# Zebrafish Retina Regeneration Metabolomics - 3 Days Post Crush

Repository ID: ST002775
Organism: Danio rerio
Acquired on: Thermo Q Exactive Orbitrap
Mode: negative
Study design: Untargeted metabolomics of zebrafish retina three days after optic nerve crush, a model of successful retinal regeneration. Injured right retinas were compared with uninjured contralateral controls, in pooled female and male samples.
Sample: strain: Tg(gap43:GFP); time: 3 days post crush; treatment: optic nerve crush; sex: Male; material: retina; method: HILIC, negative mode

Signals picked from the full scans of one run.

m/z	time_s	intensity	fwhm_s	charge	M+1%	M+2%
215.065	387	3.1e5	5	-	-	-
279.099	387	1.7e5	7	-	-	-
232.014	387	1.7e5	7	-	-	-
238.031	387	1.6e5	7	-	-	-
230.065	387	1.1e5	4	-	-	-
272.884	388	1.7e6	16	-	-	-
195.906	388	6.9e5	23	1	12	-
173.957	388	5.9e5	14	1	15	-
286.913	388	5.7e5	14	-	-	-
369.994	388	5.6e5	6	-	-	-
259.092	388	4.7e5	6	-	-	-
174.954	388	3.7e5	14	-	-	-
273.884	388	3.4e5	15	-	-	-
350.861	388	3.4e5	15	1	28	-
293.016	388	3.1e5	6	1	24	-
288.910	388	2.5e5	14	-	-	-
265.996	388	1.9e5	7	-	-	-
282.058	388	1.4e5	4	-	-	-
310.079	388	1.3e5	6	-	-	-
351.984	388	1.2e5	5	-	-	-
274.880	388	1.2e5	16	-	-	-
265.000	388	1.0e5	20	-	-	-
200.054	389	1.0e6	5	-	-	-
232.979	389	8.8e5	14	-	-	-
184.059	389	8.1e5	5	-	-	-
115.003	389	3.7e5	16	-	-	-
214.039	389	3.7e5	6	-	-	-
72.008	389	3.1e5	6	-	-	-
254.961	389	1.9e5	5	-	-	-
250.985	389	1.7e5	8	-	-	-
281.005	389	1.1e5	4	-	-	-
225.062	390	1.7e6	5	-	-	-
121.029	390	1.5e6	27	-	-	-
242.052	390	1.1e6	4	-	-	-
84.008	390	7.4e5	18	-	-	-
214.049	390	7.1e5	4	-	-	-
264.073	390	7.0e5	4	-	-	-
114.933	390	6.7e5	23	-	-	-
256.050	390	6.3e5	17	-	-	-
201.981	390	5.7e5	4	-	-	-
286.103	390	4.5e5	5	-	-	-
103.039	390	4.5e5	24	-	-	-
173.093	390	3.7e5	13	-	-	-
87.008	390	3.7e5	28	-	-	-
159.077	390	2.6e5	7	-	-	-
198.044	390	2.4e5	4	-	-	-
85.028	390	2.2e5	25	-	-	-
279.016	390	2.0e5	5	-	-	-
132.066	390	1.9e5	14	-	-	-
132.012	390	1.5e5	7	-	-	-
293.177	390	1.5e5	54	-	-	-
125.024	390	1.4e5	20	-	-	-
207.051	390	1.4e5	8	-	-	-
278.019	390	1.1e5	4	-	-	-
154.062	391	2.2e6	6	1	6	-
227.065	391	2.0e6	5	-	-	-
128.034	391	1.3e6	4	-	-	-
173.009	391	9.2e5	25	-	-	-
111.008	391	8.1e5	12	-	-	-
165.040	391	7.3e5	10	-	-	-
278.982	391	7.2e5	5	-	-	-
281.046	391	7.1e5	4	-	-	-
199.001	391	5.3e5	7	-	-	-
230.115	391	5.2e5	4	-	-	-
487.179	391	4.8e5	4	-	-	-
135.029	391	3.2e5	12	-	-	-
209.030	391	2.6e5	9	-	-	-
84.044	391	2.6e5	4	-	-	-
163.024	391	2.4e5	12	-	-	-
309.069	391	2.3e5	4	-	-	-
303.052	391	1.5e5	4	-	-	-
262.001	391	1.1e5	8	-	-	-
193.024	391	1.1e5	23	-	-	-
71.013	392	1.7e6	5	-	-	-
115.920	392	9.9e5	4	-	-	-
147.065	392	7.7e5	21	-	-	-
200.997	392	5.9e5	4	-	-	-
481.165	392	5.0e5	5	-	-	-
244.987	392	4.1e5	4	-	-	-
107.024	392	3.0e5	36	-	-	-
134.894	392	2.9e5	5	-	-	-
205.035	392	2.5e5	19	-	-	-
494.119	392	2.2e5	3	-	-	-
329.088	392	2.1e5	3	-	-	-
649.217	392	1.5e5	6	-	-	-
132.029	392	1.4e5	4	-	-	-
367.053	392	1.1e5	7	-	-	-
265.021	392	1.1e5	7	-	-	-
364.075	393	3.5e5	5	-	-	-
342.093	394	1.0e6	5	-	-	-
256.044	394	2.6e5	5	-	-	-
175.037	395	2.3e6	5	1	5	-
112.039	395	1.0e6	5	-	-	-
274.967	395	5.1e5	4	-	-	-
132.029	395	5.0e5	5	-	-	-
366.069	395	2.0e5	4	-	-	-
87.718	395	1.4e5	7	-	-	-
70.029	395	1.1e5	4	-	-	-
259.019	396	1.5e5	4	-	-	-
173.093	397	7.0e5	4	-	-	-
272.087	397	2.6e5	6	-	-	-
154.062	398	1.9e6	17	1	9	-
291.132	398	1.8e6	5	1	12	-
128.034	398	1.3e6	16	-	-	-
281.011	398	1.2e6	3	-	-	-
272.884	398	1.1e6	4	-	-	-
200.997	398	8.6e5	7	-	-	-
275.097	398	7.6e5	7	-	-	-
208.934	398	6.1e5	3	-	-	-
244.987	398	5.9e5	7	-	-	-
397.005	398	5.7e5	3	-	-	-
320.027	398	5.2e5	3	1	22	-
125.035	398	4.1e5	22	-	-	-
182.986	398	3.2e5	10	-	-	-
278.001	398	3.2e5	4	-	-	-
447.088	398	2.8e5	5	-	-	-
273.884	398	2.6e5	4	-	-	-
232.925	398	2.5e5	3	-	-	-
235.954	398	2.3e5	3	-	-	-
292.017	398	2.1e5	4	-	-	-
210.932	398	1.9e5	3	-	-	-
181.038	398	1.7e5	8	-	-	-
253.115	398	1.7e5	12	-	-	-
203.032	398	1.6e5	5	-	-	-
136.891	398	1.6e5	13	-	-	-
243.039	398	1.5e5	12	-	-	-
282.011	398	1.4e5	8	-	-	-
101.071	398	1.3e5	18	-	-	-
241.050	398	1.1e5	24	-	-	-
185.012	398	1.0e5	15	-	-	-
376.137	399	2.3e6	5	-	-	-
363.125	399	1.4e6	5	1	16	-
219.099	399	1.2e6	6	1	8	-
196.073	399	1.0e6	17	1	11	-
173.009	399	7.0e5	39	-	-	-
210.088	399	6.8e5	14	-	-	-
106.041	399	5.1e5	9	1	11	20
74.015	399	4.9e5	18	-	-	-
256.050	399	4.6e5	16	-	-	-
85.028	399	3.5e5	13	-	-	-
185.093	399	3.3e5	4	-	-	-
226.996	399	3.2e5	24	-	-	-
132.923	399	2.7e5	12	-	-	-
161.977	399	2.1e5	13	-	-	-
383.115	399	1.6e5	22	-	-	-
206.971	399	1.6e5	12	-	-	-
237.080	399	1.5e5	5	-	-	-
148.061	399	1.5e5	14	-	-	-
76.030	399	1.4e5	18	-	-	-
286.061	399	1.2e5	9	-	-	-
388.015	401	9.0e5	5	-	-	-
275.089	401	7.6e5	4	-	-	-
292.081	401	2.2e5	12	-	-	-
140.011	401	2.1e5	7	-	-	-
556.166	401	1.8e5	4	-	-	-
159.077	402	1.7e6	5	1	9	-
326.042	402	1.4e6	4	-	-	-
348.024	402	7.8e5	5	-	-	-
101.023	402	7.3e5	4	-	-	-
148.032	402	6.9e5	41	-	-	-
145.064	402	5.2e5	9	-	-	-
313.975	402	4.3e5	4	-	-	-
360.119	402	4.2e5	4	-	-	-
568.206	402	3.2e5	4	-	-	-
523.156	402	2.6e5	4	-	-	-
166.975	402	2.3e5	6	-	-	-
460.017	402	2.2e5	5	-	-	-
243.028	402	2.1e5	20	-	-	-
161.009	402	1.9e5	26	-	-	-
330.168	402	1.7e5	8	-	-	-
475.118	402	1.5e5	4	-	-	-
190.035	402	1.5e5	6	-	-	-
481.999	402	1.5e5	5	-	-	-
322.082	402	1.1e5	14	-	-	-
113.925	402	1.0e5	14	-	-	-
160.025	403	2.1e6	5	-	-	-
145.014	403	8.8e5	25	-	-	-
465.143	403	5.5e5	8	-	-	-
134.894	403	4.3e5	24	-	-	-
301.081	403	4.1e5	8	-	-	-
212.909	403	3.4e5	17	-	-	-
110.982	403	2.8e5	3	-	-	-
230.044	403	2.6e5	16	-	-	-
212.915	403	2.1e5	8	-	-	-
116.034	403	1.8e5	5	-	-	-
271.071	403	1.3e5	6	-	-	-
254.016	403	1.3e5	26	-	-	-
495.108	403	1.2e5	8	-	-	-
189.088	404	2.1e6	10	-	-	-
216.028	404	2.9e5	14	-	-	-
264.935	404	2.2e5	7	-	-	-
196.001	404	1.8e5	8	-	-	-
134.865	404	1.4e5	24	-	-	-
279.037	405	1.4e6	15	1	10	-
182.012	405	8.9e5	7	-	-	-
299.011	405	2.5e5	13	-	-	-
342.912	405	2.3e5	8	-	-	-
208.962	405	1.5e5	12	-	-	-
334.971	405	1.4e5	5	-	-	-
300.956	405	1.4e5	8	-	-	-
158.045	405	1.2e5	19	-	-	-
282.945	406	2.2e6	9	-	-	-
288.889	406	1.7e6	23	1	14	-
211.911	406	1.3e6	17	-	-	-
196.895	406	1.3e6	18	-	-	-
178.884	406	1.3e6	18	-	-	-
219.038	406	1.1e6	15	-	-	-
190.951	406	7.4e5	9	-	-	-
257.078	406	7.2e5	4	-	-	-
208.916	406	5.8e5	17	-	-	-
356.953	406	4.0e5	9	-	-	-
285.002	406	3.8e5	20	-	-	-
106.041	406	3.6e5	13	-	-	-
453.103	406	3.2e5	14	-	-	-
91.029	406	1.9e5	7	-	-	-
266.055	406	1.6e5	14	-	-	-
197.895	406	1.4e5	17	-	-	-
179.884	406	1.4e5	18	-	-	-
391.030	406	1.3e5	13	-	-	-
490.928	406	1.3e5	7	-	-	-
283.945	406	1.2e5	16	-	-	-
512.910	406	1.1e5	7	-	-	-
244.960	407	1.5e6	10	-	-	-
286.082	407	8.4e5	10	1	10	-
101.023	407	6.6e5	13	-	-	-
189.962	407	4.0e5	21	-	-	-
378.935	407	3.9e5	8	-	-	-
413.012	407	3.2e5	9	-	-	-
326.907	407	2.4e5	13	-	-	-
357.108	407	1.4e5	5	-	-	-
272.045	407	1.4e5	8	-	-	-
320.158	407	1.3e5	7	-	-	-
243.063	408	6.9e5	3	-	-	-
131.082	408	5.5e5	12	-	-	-
135.029	408	4.8e5	13	-	-	-
284.951	408	4.5e5	20	-	-	-
241.020	408	3.5e5	16	-	-	-
267.940	408	3.4e5	13	-	-	-
171.029	408	2.4e5	10	-	-	-
582.192	408	1.7e5	8	-	-	-
528.232	408	1.4e5	4	-	-	-
366.866	408	1.0e5	20	-	-	-
174.088	409	1.8e6	10	1	7	-
124.006	409	1.1e6	14	-	-	-
362.929	409	2.9e5	14	-	-	-
344.147	410	6.4e5	4	-	-	-
129.055	410	4.4e5	35	-	-	-
268.937	410	2.0e5	14	-	-	-
171.066	410	1.4e5	40	-	-	-
309.110	411	7.6e5	4	-	-	-
344.918	411	3.3e5	12	1	22	-
287.066	411	2.8e5	7	-	-	-
156.998	411	1.8e5	64	-	-	-
276.121	411	1.5e5	6	-	-	-
203.051	411	1.1e5	24	-	-	-
195.906	412	1.2e6	28	1	10	-
171.029	412	3.2e5	15	-	-	-
272.091	412	2.5e5	8	-	-	-
321.077	412	2.0e5	6	-	-	-
72.992	412	2.0e5	43	-	-	-
91.029	412	2.0e5	4	-	-	-
161.056	412	1.3e5	5	-	-	-
228.994	412	1.0e5	25	-	-	-
306.168	412	1.0e5	6	-	-	-
220.119	413	1.2e6	8	1	10	-
142.019	413	5.3e5	58	-	-	-
146.082	413	4.9e5	8	-	-	-
132.867	413	3.0e5	25	-	-	-
182.988	413	2.5e5	75	-	-	-
317.076	413	2.0e5	8	-	-	-
357.006	413	2.0e5	20	-	-	-
302.982	413	2.0e5	27	-	-	-
220.046	413	1.5e5	32	-	-	-
210.992	413	1.4e5	7	-	-	-
116.925	413	1.3e5	9	-	-	-
136.862	413	1.1e5	4	-	-	-
353.005	414	7.2e5	3	-	-	-
277.087	414	4.5e5	6	-	-	-
295.094	414	3.6e5	5	-	-	-
303.013	414	3.4e5	21	-	-	-
140.917	414	2.4e5	8	-	-	-
305.029	414	1.2e5	14	-	-	-
462.049	414	1.1e5	17	-	-	-
346.044	414	1.1e5	7	-	-	-
219.175	415	1.6e6	87	-	-	-
420.092	415	1.4e6	18	1	14	-
550.119	415	5.0e5	4	-	-	-
588.076	415	4.6e5	4	-	-	-
112.003	415	1.5e5	4	-	-	-
498.070	415	1.3e5	9	-	-	-
134.046	415	1.2e5	29	-	-	-
271.941	415	1.2e5	22	-	-	-
346.066	415	1.1e5	8	-	-	-
458.050	416	2.1e6	8	1	13	-
445.982	416	5.0e5	13	-	-	-
246.110	416	3.5e5	8	-	-	-
693.121	416	3.4e5	9	1	21	-
655.164	416	2.9e5	10	1	22	-
315.049	416	2.0e5	18	-	-	-
518.016	416	1.4e5	7	-	-	-
202.083	416	1.1e5	10	-	-	-
263.071	417	1.3e6	5	1	10	-
424.034	417	4.4e5	14	-	-	-
480.031	417	3.5e5	9	-	-	-
347.054	417	3.5e5	12	-	-	-
232.094	417	3.2e5	7	-	-	-
299.100	417	3.2e5	6	-	-	-
130.956	417	1.9e5	23	-	-	-
396.116	417	1.1e5	5	-	-	-
223.020	417	1.1e5	20	-	-	-
232.925	418	5.0e5	7	-	-	-
428.060	418	4.0e5	9	-	-	-
113.035	418	3.3e5	7	-	-	-
170.057	418	2.5e5	4	-	-	-
196.902	418	2.1e5	27	-	-	-
232.979	418	2.0e5	15	-	-	-
243.039	418	2.0e5	7	-	-	-
502.012	418	1.1e5	12	-	-	-
715.103	418	1.1e5	9	-	-	-
520.023	418	1.0e5	4	-	-	-
217.003	419	1.4e6	38	-	-	-
114.933	419	1.0e6	39	-	-	-
172.957	419	8.8e5	16	-	-	-
239.035	419	4.5e5	12	-	-	-
310.903	419	2.4e5	6	-	-	-
91.029	419	2.1e5	12	-	-	-
121.040	419	2.1e5	17	-	-	-
305.012	419	1.9e5	4	-	-	-
292.892	419	1.1e5	6	-	-	-
173.957	419	1.0e5	14	-	-	-
216.854	420	1.8e6	25	-	-	-
118.926	420	6.6e5	39	-	-	-
435.022	420	3.0e5	7	-	-	-
164.038	420	1.3e5	13	-	-	-
500.127	420	1.1e5	28	-	-	-
372.964	421	1.5e6	4	-	-	-
582.146	421	1.5e6	4	-	-	-
445.053	421	1.1e6	4	-	-	-
101.023	423	6.4e5	8	-	-	-
280.021	423	4.5e5	5	-	-	-
129.091	423	3.5e5	55	-	-	-
129.038	423	3.4e5	4	-	-	-
325.116	423	2.5e5	4	-	-	-
422.955	423	2.1e5	7	-	-	-
173.056	423	1.7e5	9	-	-	-
304.982	423	1.3e5	4	-	-	-
146.048	424	1.6e6	9	-	-	-
115.920	424	9.6e5	12	-	-	-
146.049	424	7.3e5	8	-	-	-
326.962	424	7.0e5	5	-	-	-
105.018	424	6.5e5	20	-	-	-
283.000	424	5.9e5	8	-	-	-
518.071	424	5.7e5	7	1	13	-
87.008	424	4.2e5	29	-	-	-
401.978	424	3.9e5	4	-	-	-
515.092	424	3.7e5	5	-	-	-
348.910	424	3.2e5	10	-	-	-
216.099	424	3.2e5	6	-	-	-
243.977	424	3.2e5	10	-	-	-
103.058	424	3.1e5	3	-	-	-
320.012	424	3.1e5	10	-	-	-
110.024	424	3.1e5	3	-	-	-
337.064	424	3.1e5	4	-	-	-
146.026	424	3.0e5	10	-	-	-
495.043	424	3.0e5	6	-	-	-
299.995	424	2.9e5	7	-	-	-
205.060	424	2.8e5	30	-	-	-
168.990	424	2.8e5	8	-	-	-
146.064	424	2.7e5	9	-	-	-
342.966	424	2.5e5	6	-	-	-
99.925	424	2.5e5	37	-	-	-
130.022	424	2.4e5	41	-	-	-
401.007	424	2.3e5	7	-	-	-
146.037	424	2.3e5	6	-	-	-
268.087	424	2.1e5	9	-	-	-
408.025	424	1.8e5	27	-	-	-
350.110	424	1.6e5	9	-	-	-
281.985	424	1.5e5	6	-	-	-
193.024	424	1.4e5	54	-	-	-
271.936	424	1.3e5	19	-	-	-
116.920	424	1.3e5	9	-	-	-
225.999	424	1.2e5	9	-	-	-
187.024	424	1.2e5	38	-	-	-
170.045	424	1.0e5	30	-	-	-
201.981	425	2.1e6	10	1	4	-
315.082	425	2.1e6	7	1	10	-
343.021	425	1.4e6	6	1	10	-
240.052	425	1.4e6	5	-	-	-
215.961	425	1.3e6	10	-	-	-
474.066	425	7.4e5	5	-	-	-
212.963	425	6.7e5	7	-	-	-
228.049	425	6.1e5	12	-	-	-
340.042	425	5.6e5	6	-	-	-
493.110	425	4.9e5	7	1	15	-
146.040	425	4.8e5	8	-	-	-
351.058	425	4.4e5	4	-	-	-
227.961	425	4.0e5	9	-	-	-
147.051	425	3.4e5	6	-	-	-
184.970	425	3.2e5	10	-	-	-
350.017	425	3.2e5	6	-	-	-
